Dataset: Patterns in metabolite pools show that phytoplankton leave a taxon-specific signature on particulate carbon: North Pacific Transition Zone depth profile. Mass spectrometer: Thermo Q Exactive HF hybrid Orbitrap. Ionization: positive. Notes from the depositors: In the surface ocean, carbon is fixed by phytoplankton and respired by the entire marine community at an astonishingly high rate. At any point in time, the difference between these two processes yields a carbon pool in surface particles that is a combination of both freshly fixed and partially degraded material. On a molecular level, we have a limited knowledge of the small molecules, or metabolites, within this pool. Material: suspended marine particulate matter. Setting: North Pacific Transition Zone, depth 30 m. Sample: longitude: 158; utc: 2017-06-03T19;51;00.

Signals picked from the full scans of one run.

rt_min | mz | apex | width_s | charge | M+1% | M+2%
0.09 | 74.061 | 1.3e6 | 5 | - | - | -
0.09 | 231.116 | 9.5e5 | 3 | - | - | -
0.11 | 84.081 | 2.8e7 | 4 | 1 | 6 | -
0.11 | 124.087 | 1.5e7 | 3 | - | - | -
0.11 | 179.093 | 1.4e7 | 5 | - | - | -
0.11 | 84.056 | 1.2e7 | 5 | - | - | -
0.11 | 85.040 | 5.9e6 | 4 | - | - | -
0.11 | 126.066 | 3.8e6 | 4 | 1 | 6 | 3
0.11 | 99.056 | 3.4e6 | 5 | 1 | 5 | -
0.11 | 98.072 | 3.0e6 | 3 | - | - | -
0.11 | 197.103 | 1.7e6 | 5 | - | - | -
0.11 | 80.050 | 1.7e6 | 5 | - | - | -
0.11 | 137.082 | 1.3e6 | 5 | - | - | -
0.11 | 71.061 | 1.1e6 | 5 | - | - | -
0.11 | 113.071 | 1.1e6 | 4 | - | - | -
0.11 | 81.045 | 1.0e6 | 4 | - | - | -
0.11 | 68.050 | 9.0e5 | 5 | - | - | -
0.11 | 82.066 | 8.8e5 | 5 | - | - | -
0.11 | 118.065 | 6.3e5 | 4 | - | - | -
0.11 | 167.093 | 6.3e5 | 4 | - | - | -
0.11 | 149.082 | 6.3e5 | 2 | - | - | -
0.11 | 60.045 | 6.2e5 | 5 | - | - | -
0.11 | 96.056 | 5.5e5 | 5 | - | - | -
0.13 | 74.097 | 4.7e7 | 3 | 1 | 5 | -
0.13 | 111.092 | 7.4e6 | 5 | - | - | -
0.13 | 113.108 | 5.4e6 | 4 | - | - | -
0.13 | 88.076 | 4.9e6 | 4 | 1 | 4 | -
0.13 | 97.076 | 3.3e6 | 3 | - | - | -
0.13 | 72.081 | 2.4e6 | 5 | 1 | 4 | -
0.13 | 114.092 | 1.7e6 | 4 | 1 | 8 | -
0.13 | 87.092 | 1.4e6 | 5 | - | - | -
0.13 | 324.077 | 1.2e6 | 5 | - | - | -
0.13 | 116.107 | 1.2e6 | 4 | - | - | -
0.13 | 100.112 | 1.1e6 | 4 | - | - | -
0.13 | 99.092 | 7.5e5 | 4 | - | - | -
0.13 | 98.097 | 7.4e5 | 4 | - | - | -
0.13 | 162.907 | 7.3e5 | 5 | - | - | -
0.13 | 70.066 | 5.4e5 | 23 | - | - | -
0.13 | 155.118 | 4.9e5 | 5 | - | - | -
0.15 | 428.276 | 1.3e6 | 12 | - | - | -
0.15 | 168.069 | 8.2e5 | 6 | 1 | 7 | -
0.15 | 62.982 | 8.1e5 | 16 | - | - | -
0.15 | 284.197 | 5.0e5 | 7 | 1 | 13 | -
0.16 | 85.077 | 8.3e6 | 4 | - | - | -
0.16 | 103.087 | 2.1e6 | 4 | - | - | -
0.16 | 102.092 | 1.1e6 | 4 | - | - | -
0.16 | 140.082 | 9.3e5 | 7 | - | - | -
0.16 | 257.153 | 7.4e5 | 7 | - | - | -
0.16 | 122.071 | 7.2e5 | 4 | - | - | -
0.16 | 110.072 | 5.9e5 | 10 | - | - | -
0.16 | 73.077 | 5.9e5 | 4 | - | - | -
0.16 | 142.098 | 5.4e5 | 4 | - | - | -
0.18 | 296.046 | 9.3e6 | 13 | 1 | 4 | -
0.18 | 269.035 | 7.9e5 | 9 | - | - | -
0.19 | 128.954 | 2.0e6 | 22 | - | - | -
0.19 | 341.104 | 1.9e6 | 9 | 1 | 6 | -
0.24 | 64.016 | 1.0e6 | 36 | 1 | 3 | -
0.25 | 94.066 | 9.2e5 | 22 | - | - | -
0.64 | 88.113 | 2.7e6 | 324 | - | - | -
1.28 | 88.076 | 5.4e5 | 13 | - | - | -
1.37 | 445.165 | 8.0e5 | 55 | 1 | 18 | -
1.57 | 277.180 | 7.5e5 | 6 | 1 | 17 | -
1.57 | 295.190 | 5.8e5 | 6 | 1 | 18 | -
1.63 | 333.206 | 8.9e5 | 7 | 1 | 21 | -
1.63 | 315.196 | 8.0e5 | 9 | 1 | 23 | -
1.63 | 273.185 | 7.8e5 | 6 | 1 | 22 | -
1.63 | 352.248 | 6.0e5 | 7 | 1 | 22 | -
1.65 | 321.242 | 1.6e6 | 6 | 1 | 24 | 4
1.66 | 317.211 | 2.1e6 | 6 | 1 | 22 | -
1.66 | 396.275 | 6.3e5 | 8 | 1 | 26 | -
1.66 | 357.204 | 4.8e5 | 7 | 1 | 22 | -
1.68 | 339.253 | 3.6e6 | 8 | 1 | 22 | 3
1.68 | 299.201 | 3.0e6 | 6 | 1 | 21 | 2
1.68 | 118.065 | 5.5e5 | 17 | - | - | -
1.72 | 368.243 | 4.8e5 | 10 | - | - | -
1.74 | 391.285 | 5.8e5 | 6 | 1 | 20 | -
1.77 | 163.133 | 1.4e6 | 5 | 1 | 8 | -
1.77 | 180.159 | 4.9e5 | 5 | - | - | -
1.81 | 311.222 | 1.8e6 | 9 | 1 | 19 | -
1.81 | 196.170 | 1.3e6 | 7 | 1 | 11 | -
1.81 | 171.149 | 1.0e6 | 7 | 1 | 10 | -
1.91 | 241.118 | 2.4e6 | 7 | 1 | 12 | 2
1.91 | 190.032 | 2.1e6 | 5 | 1 | 10 | 4
1.91 | 207.059 | 1.1e6 | 5 | 1 | 10 | -
1.91 | 135.102 | 6.4e5 | 7 | - | - | -
1.91 | 388.254 | 6.2e5 | 7 | 1 | 19 | -
1.95 | 344.228 | 9.4e5 | 6 | 1 | 17 | -
1.95 | 279.170 | 7.5e5 | 10 | 1 | 17 | -
2.00 | 245.186 | 1.6e6 | 11 | 1 | 12 | -
2.00 | 300.202 | 9.7e5 | 6 | 1 | 12 | -
2.03 | 123.092 | 1.2e6 | 8 | 1 | 7 | 6
2.03 | 226.180 | 8.9e5 | 6 | 1 | 15 | -
2.03 | 244.191 | 8.9e5 | 7 | - | - | -
2.05 | 166.134 | 6.2e5 | 8 | 1 | 9 | -
2.06 | 239.149 | 1.2e6 | 7 | 1 | 11 | -
2.06 | 256.175 | 6.5e5 | 7 | 1 | 12 | -
2.12 | 265.155 | 5.0e5 | 14 | 1 | 15 | -
2.15 | 263.142 | 5.4e5 | 13 | 1 | 15 | -
2.17 | 195.123 | 5.8e6 | 5 | 1 | 9 | 1
2.17 | 114.092 | 4.7e6 | 6 | 1 | 7 | -
2.17 | 212.149 | 1.1e6 | 5 | 1 | 9 | -
2.17 | 226.144 | 9.3e5 | 7 | 1 | 13 | -
2.20 | 231.170 | 2.3e6 | 10 | 1 | 12 | -
2.21 | 183.102 | 1.1e6 | 12 | 1 | 11 | -
2.23 | 165.091 | 7.8e5 | 14 | 1 | 7 | -
2.23 | 119.086 | 5.6e5 | 13 | 1 | 8 | -
2.24 | 202.180 | 1.1e6 | 7 | 1 | 12 | -
2.27 | 227.175 | 8.6e5 | 5 | 1 | 12 | -
2.29 | 356.155 | 1.2e6 | 5 | 1 | 16 | -
2.29 | 249.127 | 5.3e5 | 6 | 1 | 16 | -
2.30 | 151.097 | 6.3e6 | 4 | 1 | 6 | 2
2.30 | 182.118 | 4.9e6 | 13 | 1 | 10 | -
2.30 | 168.123 | 3.8e6 | 4 | - | - | -
2.30 | 132.102 | 2.0e6 | 4 | - | - | -
2.30 | 100.076 | 1.5e6 | 5 | - | - | -
2.30 | 217.155 | 1.1e6 | 5 | 1 | 11 | -
2.30 | 295.165 | 7.6e5 | 5 | 1 | 16 | -
2.30 | 284.149 | 5.5e5 | 16 | - | - | -
2.30 | 130.086 | 4.8e5 | 5 | - | - | -
2.30 | 359.229 | 4.8e5 | 5 | - | - | -
2.30 | 329.150 | 4.7e5 | 5 | 1 | 20 | -
2.32 | 124.087 | 6.4e6 | 5 | 1 | 6 | 2
2.32 | 125.082 | 1.8e6 | 4 | 1 | 6 | 19
2.32 | 153.074 | 1.5e6 | 7 | 1 | 9 | 5
2.32 | 200.128 | 1.2e6 | 17 | 1 | 11 | -
2.32 | 239.139 | 1.2e6 | 5 | 1 | 13 | -
2.32 | 203.139 | 8.7e5 | 10 | 1 | 9 | -
2.32 | 165.114 | 7.6e5 | 5 | - | - | -
2.32 | 237.123 | 7.1e5 | 5 | 1 | 13 | -
2.32 | 185.100 | 6.1e5 | 8 | - | - | -
2.32 | 247.167 | 5.1e5 | 5 | - | - | -
2.33 | 98.072 | 1.1e6 | 5 | - | - | -
2.33 | 111.056 | 5.5e5 | 323 | - | - | -
2.35 | 101.071 | 2.9e6 | 10 | 1 | 4 | -
2.37 | 118.086 | 6.0e6 | 394 | 1 | 5 | -
2.37 | 171.113 | 3.8e6 | 264 | 1 | 8 | -
2.37 | 125.071 | 1.6e6 | 16 | 1 | 6 | 5
2.38 | 226.107 | 4.6e6 | 8 | 1 | 11 | -
2.38 | 186.124 | 9.9e5 | 393 | - | - | -
2.38 | 110.072 | 7.8e5 | 24 | - | - | -
2.40 | 257.113 | 5.9e5 | 18 | - | - | -
2.40 | 88.076 | 5.2e5 | 68 | - | - | -
2.44 | 234.077 | 2.5e6 | 171 | - | - | -
2.44 | 445.165 | 1.0e6 | 108 | 1 | 17 | -
2.47 | 62.061 | 8.4e6 | 377 | - | - | -
2.47 | 61.040 | 7.9e5 | 155 | - | - | -
2.61 | 194.104 | 9.9e5 | 25 | - | - | -
2.67 | 123.055 | 1.1e6 | 12 | 1 | 6 | -
2.73 | 260.113 | 2.2e6 | 29 | 1 | 12 | -
3.02 | 101.071 | 1.4e6 | 169 | - | - | -
3.29 | 353.936 | 2.0e6 | 100 | - | - | -
3.29 | 322.848 | 5.4e5 | 37 | 1 | 8 | -
3.30 | 144.982 | 1.2e7 | 193 | 1 | 4 | 44
3.30 | 233.915 | 5.0e6 | 52 | 1 | 6 | 89
3.30 | 237.911 | 9.9e5 | 52 | 1 | 6 | -
3.30 | 324.846 | 6.6e5 | 43 | 1 | 7 | 46
3.32 | 355.934 | 9.0e5 | 100 | 1 | 5 | -
3.40 | 198.080 | 2.0e6 | 12 | 1 | 6 | 5
3.40 | 259.132 | 4.8e5 | 12 | - | - | -
3.55 | 203.139 | 1.1e6 | 17 | 1 | 10 | -
3.59 | 252.109 | 1.5e6 | 20 | 1 | 11 | -
3.59 | 268.014 | 5.7e5 | 223 | - | - | -
3.61 | 136.062 | 6.0e5 | 20 | 1 | 8 | -
3.68 | 150.113 | 9.4e5 | 10 | 1 | 7 | -
3.70 | 171.084 | 9.5e6 | 6 | 1 | 8 | 1
3.72 | 153.074 | 5.6e6 | 6 | 1 | 9 | -
3.75 | 172.091 | 4.7e5 | 5 | - | - | -
3.82 | 121.040 | 5.7e5 | 30 | - | - | -
3.84 | 189.123 | 5.2e5 | 56 | 1 | 11 | -
3.87 | 61.040 | 9.1e5 | 156 | - | - | -
4.00 | 88.076 | 9.8e5 | 10 | 1 | 5 | -
4.04 | 104.071 | 4.2e6 | 8 | 1 | 4 | -
4.32 | 124.039 | 5.3e6 | 38 | 1 | 6 | -
4.42 | 276.090 | 6.7e5 | 14 | 1 | 11 | 6
4.45 | 129.102 | 1.1e6 | 13 | - | - | -
4.46 | 265.004 | 5.8e5 | 221 | - | - | -
4.55 | 268.104 | 1.2e7 | 21 | 1 | 11 | -
4.55 | 273.089 | 1.2e6 | 21 | 1 | 12 | -
4.57 | 250.988 | 4.8e6 | 223 | - | - | -
4.57 | 479.192 | 1.6e6 | 23 | 1 | 21 | 4
4.61 | 127.033 | 5.2e5 | 47 | 1 | 6 | -
4.64 | 214.064 | 3.7e6 | 48 | 1 | 9 | -
4.64 | 154.053 | 1.4e6 | 15 | 1 | 6 | 5
4.72 | 213.094 | 6.1e5 | 21 | - | - | -
4.81 | 136.062 | 2.3e7 | 17 | 1 | 5 | -
4.95 | 314.145 | 4.9e5 | 26 | - | - | -
5.02 | 312.041 | 9.3e5 | 195 | - | - | -
5.05 | 126.066 | 1.5e6 | 111 | - | - | -
5.05 | 114.067 | 9.2e5 | 16 | 1 | 5 | -
5.16 | 114.092 | 4.8e5 | 85 | - | - | -
5.17 | 170.048 | 6.0e5 | 28 | - | - | -
5.22 | 324.846 | 3.7e6 | 22 | 1 | 6 | 44
5.22 | 322.848 | 2.8e6 | 20 | 1 | 6 | -
5.22 | 237.911 | 2.6e6 | 24 | - | - | -
5.22 | 355.934 | 1.6e6 | 29 | - | - | -
5.22 | 413.778 | 6.5e5 | 17 | 1 | 8 | 62
5.22 | 442.869 | 5.9e5 | 36 | - | - | -
5.22 | 444.867 | 5.2e5 | 35 | - | - | -
5.23 | 144.982 | 2.1e7 | 57 | 1 | 4 | 45
5.23 | 233.915 | 1.3e7 | 25 | 1 | 5 | 88
5.23 | 353.936 | 3.3e6 | 61 | - | - | -
5.23 | 338.342 | 5.1e5 | 186 | - | - | -
5.37 | 96.045 | 6.3e5 | 6 | - | - | -
5.41 | 154.053 | 1.7e6 | 14 | - | - | -
5.41 | 400.244 | 5.6e5 | 305 | - | - | -
5.41 | 215.106 | 5.2e5 | 11 | - | - | -
5.44 | 116.144 | 2.3e6 | 323 | - | - | -
5.46 | 138.475 | 5.1e5 | 12 | - | - | -
5.47 | 90.092 | 1.3e6 | 28 | - | - | -
5.49 | 96.045 | 1.0e6 | 7 | - | - | -
5.55 | 138.140 | 6.2e5 | 14 | - | - | -
5.56 | 93.058 | 7.1e5 | 21 | - | - | -
5.59 | 138.055 | 6.1e8 | 21 | 1 | 8 | -
5.59 | 94.066 | 6.2e6 | 20 | 1 | 7 | -
5.59 | 275.103 | 1.9e6 | 15 | 1 | 18 | -
5.59 | 119.061 | 1.3e6 | 21 | 1 | 11 | -
5.61 | 139.052 | 2.5e6 | 21 | - | - | -
5.61 | 96.045 | 1.3e6 | 12 | - | - | -
5.61 | 196.108 | 5.4e5 | 19 | - | - | -
5.61 | 176.018 | 5.1e5 | 14 | - | - | -
5.62 | 385.110 | 7.1e5 | 14 | 1 | 19 | -
5.64 | 137.637 | 7.3e5 | 11 | - | - | -
5.64 | 138.475 | 6.6e5 | 9 | - | - | -
5.65 | 140.062 | 1.4e6 | 21 | - | - | -
5.65 | 235.075 | 8.1e5 | 17 | - | - | -
5.67 | 174.022 | 9.6e6 | 17 | 1 | 6 | -
5.70 | 407.092 | 5.0e5 | 16 | - | - | -
5.76 | 118.123 | 7.9e5 | 18 | - | - | -
5.76 | 158.118 | 7.1e5 | 24 | - | - | -
5.90 | 61.040 | 9.8e5 | 54 | - | - | -
5.91 | 184.073 | 3.5e6 | 27 | 1 | 6 | -
5.91 | 343.150 | 1.4e6 | 36 | - | - | -
5.91 | 181.102 | 6.6e5 | 22 | - | - | -
5.93 | 118.065 | 5.5e5 | 45 | - | - | -
5.99 | 166.086 | 1.2e7 | 28 | 1 | 10 | -
5.99 | 120.081 | 8.8e6 | 27 | 1 | 8 | -
6.00 | 218.139 | 9.3e5 | 35 | 1 | 11 | -
6.02 | 103.055 | 7.7e5 | 27 | - | - | -
6.11 | 445.165 | 8.1e5 | 38 | - | - | -
6.22 | 125.082 | 6.4e5 | 71 | - | - | -
6.26 | 112.087 | 3.8e6 | 64 | - | - | -
6.29 | 116.144 | 2.6e6 | 75 | - | - | -
6.29 | 88.113 | 2.3e6 | 68 | - | - | -
6.31 | 188.092 | 9.3e5 | 17 | 1 | 9 | -
6.46 | 125.082 | 6.0e5 | 22 | - | - | -
6.49 | 232.118 | 3.3e7 | 20 | 1 | 11 | 1
6.49 | 99.056 | 8.9e5 | 58 | - | - | -
6.50 | 125.071 | 9.8e5 | 67 | - | - | -
6.50 | 104.071 | 9.1e5 | 82 | - | - | -
6.52 | 137.046 | 1.6e7 | 21 | 1 | 5 | 1
6.52 | 150.077 | 2.0e6 | 13 | 1 | 7 | -
6.52 | 101.071 | 1.3e6 | 55 | 1 | 5 | -
6.52 | 109.076 | 6.1e5 | 172 | - | - | -
6.52 | 110.072 | 5.2e5 | 233 | - | - | -
6.53 | 95.061 | 7.7e6 | 173 | - | - | -
6.53 | 273.148 | 9.6e5 | 46 | - | - | -
6.53 | 198.099 | 9.4e5 | 21 | 1 | 10 | -
6.56 | 162.112 | 6.2e5 | 16 | - | - | -
6.61 | 301.139 | 1.1e6 | 20 | - | - | -
6.61 | 212.139 | 5.4e5 | 16 | - | - | -
6.62 | 285.144 | 2.2e7 | 39 | 1 | 14 | 2
6.62 | 144.102 | 1.7e7 | 17 | 1 | 7 | -
6.62 | 112.051 | 1.0e7 | 14 | 1 | 4 | -
6.62 | 228.098 | 1.8e6 | 14 | 1 | 9 | 3
6.62 | 238.107 | 9.5e5 | 21 | - | - | -
6.62 | 455.189 | 7.2e5 | 11 | 1 | 19 | -
6.64 | 439.186 | 6.6e5 | 13 | 1 | 17 | -
6.70 | 213.123 | 7.5e5 | 16 | 1 | 11 | -
6.71 | 219.170 | 3.0e6 | 13 | 1 | 10 | -
6.72 | 179.024 | 1.5e6 | 28 | - | - | -
6.74 | 492.056 | 9.7e5 | 25 | - | - | -
6.74 | 138.049 | 5.3e5 | 4 | - | - | -
6.75 | 181.022 | 6.6e5 | 27 | - | - | -
6.81 | 402.129 | 1.4e6 | 23 | - | - | -
6.84 | 490.058 | 2.1e6 | 26 | - | - | -
6.84 | 207.170 | 1.1e6 | 18 | - | - | -
6.86 | 76.076 | 3.8e8 | 27 | 1 | 4 | -
6.90 | 151.144 | 3.7e8 | 20 | 1 | 7 | -
6.90 | 401.125 | 1.6e7 | 23 | - | - | -
6.90 | 152.141 | 2.7e6 | 20 | - | - | -
6.90 | 213.066 | 2.3e6 | 20 | 1 | 10 | 40
6.90 | 240.077 | 1.3e6 | 20 | 1 | 10 | -
6.90 | 463.047 | 9.6e5 | 27 | - | - | -
6.92 | 184.064 | 7.3e5 | 16 | - | - | -
6.93 | 78.081 | 9.1e5 | 26 | - | - | -
6.95 | 77.073 | 1.5e6 | 27 | - | - | -
6.96 | 206.035 | 7.5e5 | 27 | - | - | -
6.96 | 242.075 | 6.5e5 | 20 | - | - | -
7.04 | 181.155 | 8.6e5 | 9 | 1 | 11 | -
7.04 | 323.139 | 7.6e5 | 10 | 1 | 14 | -
7.04 | 267.957 | 5.0e5 | 11 | - | - | -
7.05 | 112.051 | 1.8e7 | 11 | 1 | 5 | -
7.05 | 223.094 | 1.2e6 | 8 | 1 | 9 | -
7.07 | 101.071 | 9.6e5 | 6 | - | - | -
7.08 | 133.105 | 1.4e6 | 17 | - | - | -
7.10 | 157.097 | 5.8e6 | 12 | 1 | 8 | -
7.11 | 86.097 | 3.6e6 | 17 | 1 | 6 | -
7.13 | 132.102 | 1.9e7 | 19 | - | - | -
7.13 | 361.161 | 7.1e6 | 13 | 1 | 19 | 3
7.13 | 244.112 | 1.6e6 | 12 | 1 | 13 | 5
7.13 | 160.097 | 6.7e5 | 14 | - | - | -
7.13 | 109.076 | 6.3e5 | 12 | - | - | -
7.13 | 125.082 | 5.2e5 | 8 | - | - | -
7.14 | 106.087 | 1.7e7 | 13 | 1 | 4 | -
7.14 | 95.061 | 7.9e6 | 18 | 1 | 6 | -
7.14 | 152.071 | 6.9e6 | 14 | 1 | 10 | 1
7.14 | 171.113 | 3.5e6 | 20 | 1 | 9 | -
7.14 | 162.113 | 1.5e6 | 12 | 1 | 8 | -
7.14 | 101.071 | 1.1e6 | 144 | - | - | -
7.14 | 99.056 | 6.7e5 | 18 | - | - | -
7.17 | 62.061 | 8.9e6 | 18 | 1 | 3 | -
7.17 | 130.086 | 3.8e6 | 14 | 1 | 8 | -
7.17 | 61.040 | 8.1e5 | 14 | - | - | -
7.17 | 88.076 | 5.9e5 | 22 | - | - | -
7.20 | 84.081 | 1.2e6 | 160 | 1 | 6 | -
7.20 | 104.071 | 1.1e6 | 19 | - | - | -
7.20 | 90.092 | 8.3e5 | 145 | - | - | -
7.22 | 112.087 | 4.0e6 | 18 | - | - | -
7.22 | 250.988 | 2.9e6 | 16 | 1 | 2 | -
7.23 | 353.936 | 1.4e6 | 18 | - | - | -
7.23 | 126.066 | 1.3e6 | 16 | - | - | -
7.23 | 125.071 | 7.3e5 | 21 | - | - | -
7.23 | 312.041 | 5.6e5 | 16 | - | - | -
7.23 | 125.082 | 5.5e5 | 26 | - | - | -
7.28 | 273.148 | 9.1e5 | 19 | 1 | 11 | -
7.28 | 118.418 | 6.0e5 | 5 | - | - | -
7.29 | 445.165 | 1.8e6 | 28 | 1 | 21 | -
7.29 | 423.183 | 1.6e6 | 40 | - | - | -
7.29 | 656.253 | 8.5e5 | 24 | 1 | 30 | 11
7.29 | 355.934 | 6.4e5 | 16 | - | - | -
7.35 | 118.154 | 1.3e6 | 6 | - | - | -
7.36 | 118.020 | 9.5e5 | 6 | - | - | -
7.41 | 138.055 | 8.3e6 | 4 | - | - | -
7.41 | 118.418 | 2.0e6 | 6 | - | - | -
7.41 | 117.756 | 2.0e6 | 6 | - | - | -
7.41 | 140.068 | 1.2e6 | 17 | - | - | -
7.41 | 324.846 | 7.5e5 | 22 | - | - | -
7.41 | 94.066 | 6.5e5 | 7 | - | - | -
7.41 | 322.848 | 5.5e5 | 23 | - | - | -
7.41 | 221.035 | 4.9e5 | 18 | - | - | -
7.42 | 117.991 | 9.8e5 | 21 | - | - | -
7.44 | 329.174 | 1.0e6 | 15 | - | - | -
7.48 | 118.086 | 1.6e9 | 20 | 1 | 6 | -
7.48 | 235.165 | 4.2e7 | 13 | 1 | 10 | 1
7.48 | 141.066 | 1.7e7 | 16 | 1 | 6 | -
7.48 | 257.147 | 2.7e6 | 13 | 1 | 10 | -
7.48 | 193.155 | 2.6e6 | 18 | - | - | -
7.48 | 352.244 | 7.0e5 | 11 | - | - | -
7.50 | 119.083 | 5.9e6 | 19 | 1 | 6 | -
7.50 | 176.140 | 8.8e5 | 19 | - | - | -
7.50 | 309.967 | 4.8e5 | 16 | - | - | -
7.51 | 118.418 | 1.3e6 | 9 | - | - | -
7.51 | 118.181 | 9.7e5 | 19 | - | - | -
7.53 | 118.182 | 9.3e5 | 11 | - | - | -
7.53 | 288.192 | 7.5e5 | 17 | - | - | -
7.53 | 118.018 | 7.1e5 | 18 | - | - | -
7.56 | 186.124 | 1.5e6 | 108 | - | - | -
7.57 | 204.123 | 1.2e7 | 19 | 1 | 10 | -
7.60 | 153.077 | 1.6e6 | 4 | - | - | -
7.63 | 268.104 | 8.3e5 | 11 | - | - | -
7.63 | 242.150 | 5.5e5 | 8 | - | - | -
7.64 | 150.058 | 8.1e6 | 20 | 1 | 6 | 20
7.64 | 233.915 | 3.7e6 | 93 | - | - | -
7.64 | 235.913 | 3.3e6 | 92 | - | - | -
7.64 | 124.087 | 1.7e6 | 182 | - | - | -
7.64 | 237.911 | 7.3e5 | 66 | - | - | -
7.64 | 133.099 | 5.8e5 | 20 | - | - | -
7.69 | 133.032 | 2.0e6 | 21 | - | - | -
7.69 | 126.066 | 1.4e6 | 24 | - | - | -
7.69 | 74.097 | 1.3e6 | 154 | - | - | -
7.71 | 95.061 | 6.8e6 | 71 | 1 | 6 | -
7.71 | 198.076 | 9.0e5 | 13 | - | - | -
7.72 | 99.056 | 7.0e5 | 124 | - | - | -
7.74 | 88.076 | 4.7e5 | 26 | - | - | -
7.78 | 144.982 | 1.3e7 | 68 | 1 | 5 | 45
7.78 | 299.160 | 4.9e6 | 32 | 1 | 16 | -
7.78 | 112.087 | 3.5e6 | 65 | - | - | -
7.78 | 125.082 | 4.8e5 | 48 | - | - | -
7.79 | 194.085 | 6.4e5 | 87 | - | - | -
7.81 | 317.134 | 2.4e6 | 15 | 1 | 15 | -
7.84 | 139.143 | 6.8e5 | 15 | 1 | 6 | -
7.86 | 242.106 | 4.1e6 | 14 | - | - | -
7.87 | 61.040 | 1.1e6 | 29 | - | - | -
7.90 | 160.097 | 9.7e5 | 17 | 1 | 9 | -
7.92 | 141.031 | 5.5e6 | 10 | 1 | 4 | -
7.92 | 202.084 | 5.7e5 | 11 | - | - | -
7.98 | 137.046 | 5.2e6 | 22 | - | - | -
7.98 | 269.088 | 1.7e6 | 21 | 1 | 14 | -
7.98 | 201.025 | 1.0e6 | 12 | - | - | -
7.99 | 205.097 | 2.9e6 | 17 | 1 | 11 | -
8.00 | 138.055 | 3.1e8 | 14 | 1 | 8 | -
8.00 | 94.066 | 1.7e6 | 15 | 1 | 8 | -
8.00 | 139.052 | 1.3e6 | 14 | - | - | -
8.02 | 188.071 | 2.5e6 | 16 | 1 | 12 | -
8.03 | 126.066 | 1.1e6 | 70 | - | - | -
8.06 | 188.038 | 8.2e5 | 13 | 1 | 9 | -
8.06 | 355.934 | 7.4e5 | 66 | - | - | -
8.12 | 62.061 | 1.0e7 | 128 | - | - | -
8.14 | 273.148 | 1.8e6 | 55 | - | - | -
8.17 | 347.145 | 2.5e7 | 16 | 1 | 16 | 3
